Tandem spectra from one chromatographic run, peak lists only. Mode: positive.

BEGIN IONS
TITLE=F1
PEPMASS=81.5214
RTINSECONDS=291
79.019 100
79.518 25
END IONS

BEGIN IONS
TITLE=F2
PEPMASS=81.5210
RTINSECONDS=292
79.523 100
END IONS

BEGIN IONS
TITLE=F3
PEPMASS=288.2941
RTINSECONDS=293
88.071 91
99.045 91
106.091 37
107.101 68
161.061 65
169.088 75
175.169 72
206.202 75
218.049 84
220.945 47
223.120 100
228.911 51
229.260 39
235.118 82
238.125 75
240.919 67
241.234 77
249.941 89
254.184 47
262.089 88
280.960 16
286.268 58
END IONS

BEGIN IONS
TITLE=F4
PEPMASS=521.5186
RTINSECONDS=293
85.064 68
191.108 58
221.111 45
229.158 52
265.175 72
305.101 53
307.154 45
342.232 45
351.182 47
368.980 46
370.717 46
389.205 57
395.156 52
395.998 68
399.246 51
460.215 53
465.280 60
498.469 90
498.500 44
499.015 67
503.168 48
507.509 58
507.984 50
516.526 44
518.248 57
519.011 52
519.248 66
519.325 100
END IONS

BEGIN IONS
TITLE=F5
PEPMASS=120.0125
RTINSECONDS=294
97.029 47
102.016 25
120.009 100
END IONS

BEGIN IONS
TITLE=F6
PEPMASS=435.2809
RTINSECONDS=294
130.075 56
154.099 55
175.117 54
195.101 67
217.076 46
226.143 70
228.130 40
251.166 61
257.155 62
265.143 60
277.143 44
281.127 43
307.262 40
310.074 68
313.216 43
317.191 38
322.137 40
350.202 48
351.111 44
351.715 65
373.176 55
376.204 56
383.257 45
407.248 46
420.881 74
432.162 52
433.208 94
433.253 100
END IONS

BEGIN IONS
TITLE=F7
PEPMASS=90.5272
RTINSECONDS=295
79.017 100
80.022 27
87.004 14
88.003 21
88.021 91
88.058 15
END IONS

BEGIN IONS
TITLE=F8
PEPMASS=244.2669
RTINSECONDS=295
97.995 100
116.975 68
123.137 79
138.984 88
143.991 96
180.171 71
184.967 55
185.003 91
189.052 38
190.169 41
217.035 41
224.096 89
225.996 71
END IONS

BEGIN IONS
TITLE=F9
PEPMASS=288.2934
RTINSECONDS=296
88.074 3
106.085 18
107.090 3
107.974 5
116.061 4
118.109 5
139.075 3
143.100 3
175.949 3
178.079 5
181.179 2
201.125 4
203.061 4
220.934 3
222.898 3
225.076 3
226.005 4
231.213 2
240.919 3
245.151 4
247.135 3
248.140 4
256.297 3
267.275 2
270.267 4
272.226 4
286.275 2
288.290 100
END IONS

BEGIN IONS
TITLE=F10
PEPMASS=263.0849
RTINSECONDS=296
111.089 98
134.939 61
163.099 87
175.891 70
180.954 67
181.851 98
217.034 65
220.092 72
226.077 83
232.806 11
247.298 69
248.049 80
253.133 100
260.902 39
261.124 43
END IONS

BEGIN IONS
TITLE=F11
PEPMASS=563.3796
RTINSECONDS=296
124.045 30
199.096 28
228.133 28
235.084 45
243.162 35
244.274 28
250.174 29
253.133 29
288.926 30
294.097 30
313.163 30
344.078 34
352.230 32
363.189 34
363.223 28
371.268 28
376.860 32
415.221 32
424.192 30
445.257 28
491.289 28
514.846 41
519.007 28
522.978 46
537.295 28
555.291 45
560.661 30
561.336 100
END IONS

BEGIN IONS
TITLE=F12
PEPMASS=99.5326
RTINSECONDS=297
88.023 100
97.032 42
END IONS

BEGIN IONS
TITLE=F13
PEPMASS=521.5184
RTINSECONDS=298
109.103 54
125.062 54
177.006 38
185.154 38
223.094 38
250.149 48
250.177 43
250.923 42
285.163 51
289.132 38
290.185 62
307.136 57
359.155 48
367.119 42
372.104 41
376.258 46
418.294 40
444.213 56
493.305 41
496.127 39
498.481 50
498.988 48
507.503 46
509.491 44
515.533 57
519.231 40
519.328 100
519.369 42
END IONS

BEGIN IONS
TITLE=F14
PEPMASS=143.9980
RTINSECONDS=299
84.959 32
98.072 50
103.955 42
104.007 100
121.967 66
122.016 80
125.985 43
131.961 36
133.982 55
END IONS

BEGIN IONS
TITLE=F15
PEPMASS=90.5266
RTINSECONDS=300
79.016 76
83.494 32
88.021 100
90.527 34
END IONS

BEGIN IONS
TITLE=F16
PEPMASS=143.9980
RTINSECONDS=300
84.961 34
85.007 15
90.088 34
103.959 38
104.005 48
109.026 49
113.973 51
121.965 100
122.021 38
125.991 38
134.010 48
143.998 42
END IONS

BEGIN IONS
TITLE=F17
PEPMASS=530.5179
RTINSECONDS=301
117.087 61
144.072 86
162.112 100
182.128 97
188.151 60
191.094 74
196.128 79
203.134 80
229.143 80
233.140 67
236.073 70
248.146 67
265.120 79
288.186 67
299.224 71
321.103 67
408.212 61
434.199 64
462.513 76
475.306 70
490.804 63
491.240 70
509.446 64
514.310 73
515.627 81
519.491 59
527.278 71
528.019 91
END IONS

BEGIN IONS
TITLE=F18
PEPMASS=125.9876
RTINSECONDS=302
84.957 100
86.063 36
END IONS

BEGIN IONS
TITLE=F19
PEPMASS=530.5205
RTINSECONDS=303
89.059 59
93.070 82
128.060 62
163.071 72
165.123 56
195.093 65
197.084 68
232.121 65
245.141 74
251.121 57
318.134 65
337.149 59
348.251 100
375.148 79
394.871 62
397.210 68
401.347 65
451.181 68
461.282 75
501.034 62
502.316 63
513.048 57
513.980 97
520.185 66
527.229 88
528.019 75
528.216 82
528.778 72
END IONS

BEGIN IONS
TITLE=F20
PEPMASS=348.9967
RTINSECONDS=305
109.099 28
123.079 38
129.058 46
145.019 27
157.086 38
161.099 62
171.028 39
176.985 32
219.909 39
221.194 100
232.900 50
257.106 32
264.166 43
272.978 61
273.129 69
287.188 48
291.144 30
292.782 29
304.812 12
307.262 38
308.256 53
308.951 40
317.245 40
319.153 43
326.133 16
331.046 8
347.176 67
347.283 38
END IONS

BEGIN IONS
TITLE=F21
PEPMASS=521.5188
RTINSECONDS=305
125.062 33
146.089 45
159.061 34
173.115 34
189.041 47
249.077 41
254.089 39
297.226 33
317.181 38
319.196 35
333.199 34
371.188 32
376.822 41
420.228 40
447.716 43
453.215 41
465.267 34
489.496 44
498.479 35
498.506 80
498.979 34
508.508 34
509.998 35
514.305 45
518.965 35
519.213 38
519.322 100
519.967 38
END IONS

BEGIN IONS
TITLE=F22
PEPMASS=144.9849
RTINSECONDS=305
84.954 21
97.992 27
103.954 28
104.013 32
121.970 79
122.018 53
122.075 6
125.991 31
144.981 100
END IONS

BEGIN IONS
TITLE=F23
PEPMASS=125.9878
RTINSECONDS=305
84.961 100
97.997 100
124.043 89
END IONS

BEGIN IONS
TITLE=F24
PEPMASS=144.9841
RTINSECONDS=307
103.957 26
104.006 28
105.037 20
111.996 25
118.956 26
121.964 24
122.017 100
123.026 38
129.844 31
131.962 55
133.015 19
142.986 26
144.981 89
END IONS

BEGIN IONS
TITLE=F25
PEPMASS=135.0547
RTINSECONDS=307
80.935 15
89.062 15
115.035 22
118.938 16
124.991 19
132.005 12
135.052 100
END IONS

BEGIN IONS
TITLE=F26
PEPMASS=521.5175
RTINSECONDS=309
136.059 40
183.141 31
221.129 31
249.177 28
261.188 28
267.326 34
277.143 28
279.107 39
314.026 39
315.095 30
325.199 36
326.966 31
329.142 28
340.938 28
348.166 34
376.204 29
384.238 37
400.275 36
431.336 28
439.256 35
470.976 33
494.419 39
498.500 34
500.784 34
508.598 32
518.313 44
519.301 100
519.338 80
END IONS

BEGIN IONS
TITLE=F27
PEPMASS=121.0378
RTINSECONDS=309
79.020 100
104.013 93
107.042 75
END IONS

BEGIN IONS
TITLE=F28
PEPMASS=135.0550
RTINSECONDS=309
88.218 17
88.493 14
88.684 16
110.158 14
123.539 7
123.631 4
135.054 100
END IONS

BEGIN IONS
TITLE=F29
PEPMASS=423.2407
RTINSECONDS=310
90.972 56
147.115 60
153.088 62
155.105 74
169.047 54
172.114 79
181.077 91
181.101 57
188.096 91
209.113 57
215.108 63
247.072 76
269.101 63
271.052 74
284.931 94
285.189 74
293.166 100
295.702 56
314.132 79
324.124 54
337.068 65
337.229 57
353.683 82
369.255 62
376.941 54
379.141 69
405.204 56
421.269 68
END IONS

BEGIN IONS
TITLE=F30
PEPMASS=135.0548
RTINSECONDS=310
97.989 19
107.109 12
116.003 19
117.971 18
135.053 100
END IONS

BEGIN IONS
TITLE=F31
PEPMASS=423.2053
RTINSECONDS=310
109.055 11
191.025 14
195.062 18
199.152 17
205.120 15
217.022 13
221.152 20
223.019 13
223.105 16
225.052 12
229.143 14
263.123 14
272.895 14
287.113 11
313.209 18
320.675 17
357.143 13
367.126 11
377.207 19
380.222 13
387.269 18
392.070 14
401.183 12
412.187 16
421.211 12
421.260 25
421.684 27
423.202 100
END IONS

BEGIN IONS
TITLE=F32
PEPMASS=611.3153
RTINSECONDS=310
118.079 80
167.082 64
173.099 63
227.133 100
241.101 60
259.055 86
265.230 52
285.102 58
321.862 48
364.057 56
401.207 56
423.203 99
425.257 70
437.217 48
453.104 64
453.231 59
458.794 54
547.362 88
551.301 52
555.333 53
582.827 58
588.317 59
608.108 57
608.294 54
608.347 98
608.377 65
609.020 65
609.272 69
END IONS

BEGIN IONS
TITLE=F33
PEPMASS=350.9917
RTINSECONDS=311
122.036 49
151.094 20
197.106 31
207.030 20
224.128 30
235.102 15
252.892 26
263.074 31
289.220 30
291.127 39
291.195 28
304.128 26
307.184 27
329.748 43
330.926 24
335.853 27
336.739 21
348.871 28
348.989 97
349.127 12
349.203 100
349.250 25
END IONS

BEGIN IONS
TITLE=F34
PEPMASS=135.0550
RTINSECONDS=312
97.993 12
116.003 17
124.023 21
135.052 100
END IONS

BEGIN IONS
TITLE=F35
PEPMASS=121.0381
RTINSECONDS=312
88.024 25
104.012 38
121.040 100
END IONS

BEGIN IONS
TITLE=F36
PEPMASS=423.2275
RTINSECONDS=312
133.083 65
151.075 51
187.140 77
201.138 51
206.070 55
222.150 73
229.116 45
238.183 66
251.178 65
304.153 56
321.127 48
321.159 55
342.710 62
348.125 46
354.176 55
357.225 70
362.196 100
362.855 70
375.182 58
376.146 73
377.296 52
385.198 48
400.271 61
401.167 58
403.652 73
404.763 87
420.081 51
421.241 46
END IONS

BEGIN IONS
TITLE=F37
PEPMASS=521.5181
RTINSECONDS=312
87.045 46
97.064 61
143.109 51
167.105 51
180.101 62
196.069 49
211.174 58
228.144 47
245.160 62
257.157 51
265.139 46
266.115 70
319.220 46
335.161 58
425.019 45
438.997 58
447.303 54
448.178 54
474.274 40
489.482 61
498.475 100
498.977 56
501.322 41
507.499 53
510.999 46
519.230 43
519.313 83
519.368 46
END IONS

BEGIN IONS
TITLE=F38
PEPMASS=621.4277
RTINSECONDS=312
107.965 61
117.089 53
201.110 68
209.116 53
253.066 56
254.130 57
268.117 51
273.145 60
300.129 66
303.110 51
352.207 61
385.256 66
420.872 57
421.255 64
426.336 71
431.261 49
435.239 64
451.197 69
505.324 58
517.299 53
543.350 81
584.378 55
584.811 68
606.333 70
614.746 97
619.304 100
619.358 74
619.393 96
END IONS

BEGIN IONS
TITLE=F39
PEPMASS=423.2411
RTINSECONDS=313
111.120 81
131.043 59
147.103 93
195.037 67
199.155 76
252.140 85
284.897 85
286.857 57
292.343 85
331.219 59
332.690 100
333.107 71
344.140 86
347.183 79
350.295 83
355.229 71
357.113 55
359.254 67
360.975 78
363.056 52
365.181 67
375.186 57
377.934 85
379.183 76
398.205 64
404.272 64
420.342 57
421.272 79
END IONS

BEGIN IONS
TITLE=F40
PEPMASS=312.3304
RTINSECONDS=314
85.100 100
99.031 34
99.119 85
113.132 91
125.097 41
127.143 69
127.159 39
141.097 35
141.160 37
155.178 33
156.180 40
169.191 38
179.145 41
184.208 31
197.226 32
200.141 36
219.927 39
248.174 33
253.294 55
254.279 34
254.301 35
263.081 36
273.954 45
282.148 33
284.112 41
286.083 50
302.148 36
303.675 37
END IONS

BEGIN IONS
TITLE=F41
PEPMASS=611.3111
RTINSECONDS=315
90.972 10
125.102 16
171.140 11
182.969 11
191.136 10
210.118 15
211.090 12
212.085 10
221.138 19
231.104 14
268.088 12
285.132 13
355.150 11
358.226 13
415.237 12
423.200 14
480.893 12
487.321 11
487.474 10
492.285 13
539.325 11
593.340 10
595.143 11
596.823 10
603.507 11
608.285 12
609.363 13
611.307 100
END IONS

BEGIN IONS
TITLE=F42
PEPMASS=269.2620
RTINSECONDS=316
86.059 5
95.047 12
97.111 14
100.121 15
111.118 14
117.055 11
123.115 14
157.070 14
185.138 6
202.104 17
209.050 12
209.168 13
213.190 11
215.879 13
222.948 8
223.129 10
231.878 14
239.117 17
253.183 10
255.095 17
255.146 14
256.714 13
269.259 100
END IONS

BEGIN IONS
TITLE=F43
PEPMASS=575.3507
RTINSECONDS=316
102.068 56
124.078 42
125.096 41
133.083 50
187.107 43
188.104 49
214.921 58
228.133 49
247.154 44
275.207 43
277.176 50
293.258 44
313.195 43
397.212 61
413.217 47
415.230 100
417.241 47
426.837 42
464.246 46
525.185 42
554.270 44
555.315 50
557.332 100
558.333 44
566.230 52
572.579 53
572.846 49
573.302 44
END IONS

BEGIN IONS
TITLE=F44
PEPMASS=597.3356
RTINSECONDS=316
125.093 61
164.119 57
169.093 60
175.138 61
210.083 61
227.123 57
307.216 57
343.145 67
351.200 57
353.115 55
387.164 60
394.271 57
423.168 57
424.470 60
426.969 57
440.211 55
448.178 70
495.755 69
510.775 55
511.175 63
546.321 88
565.242 58
583.317 70
594.275 66
594.350 70
594.673 81
594.852 67
595.284 100
END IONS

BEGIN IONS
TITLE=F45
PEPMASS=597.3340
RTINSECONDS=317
113.089 68
189.011 77
194.063 85
212.091 52
217.145 86
227.127 55
237.140 85
262.117 60
291.120 100
297.126 77
335.299 52
341.232 58
346.176 72
351.218 69
375.225 98
378.185 61
389.263 57
410.213 69
426.233 61
434.235 86
453.197 74
457.254 54
484.810 63
543.053 54
559.257 61
593.848 54
595.316 54
595.388 65
END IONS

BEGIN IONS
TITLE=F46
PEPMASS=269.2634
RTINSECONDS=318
109.094 51
111.083 79
120.940 10
125.132 79
127.114 67
154.091 79
156.092 22
198.956 100
215.131 59
226.250 51
229.082 56
229.217 79
END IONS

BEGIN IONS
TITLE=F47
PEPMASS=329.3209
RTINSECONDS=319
192.187 5
211.207 5
259.087 4
268.264 100
269.268 23
END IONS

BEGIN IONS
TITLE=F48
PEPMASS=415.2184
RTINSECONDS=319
91.052 9
107.091 8
119.085 100
120.090 13
123.079 7
129.058 6
133.058 6
135.077 13
136.075 6
147.066 8
155.110 8
172.101 6
175.075 9
209.119 8
217.116 5
259.128 7
280.900 8
281.143 6
357.214 6
361.659 7
372.242 6
384.203 7
385.209 8
398.225 6
413.223 6
413.265 7
413.344 7
415.213 23
END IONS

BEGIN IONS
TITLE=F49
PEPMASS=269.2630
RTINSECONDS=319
77.039 21
99.075 23
135.082 21
146.924 22
147.119 24
153.157 19
160.045 27
178.066 32
180.938 19
194.066 24
223.209 18
224.167 22
236.091 24
236.739 23
239.840 30
245.095 24
249.140 10
269.260 100
END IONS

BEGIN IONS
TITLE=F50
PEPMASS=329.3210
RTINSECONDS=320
96.083 5
208.125 4
211.216 6
268.208 4
268.265 100
269.266 25
270.272 6
END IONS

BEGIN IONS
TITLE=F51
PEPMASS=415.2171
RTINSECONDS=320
85.025 13
91.048 11
99.854 9
107.084 20
115.052 11
119.085 100
120.090 28
129.063 10
135.082 8
136.087 10
147.110 9
148.062 11
172.098 10
173.107 11
213.077 12
221.161 16
269.098 9
282.141 9
309.210 11
310.151 9
311.185 13
318.187 11
336.196 10
342.755 10
344.218 10
345.233 11
372.679 9
413.262 9
END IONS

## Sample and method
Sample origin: Homo sapiens
MS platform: maXis
Method: C18 reverse phase, ESI positive, maXis
Material: swab of mobile phone surface
Extract: ethanol-water (1:1)
Dataset: Trace detection of skin molecules on objects Volunteers 12-39 MS/MS Data
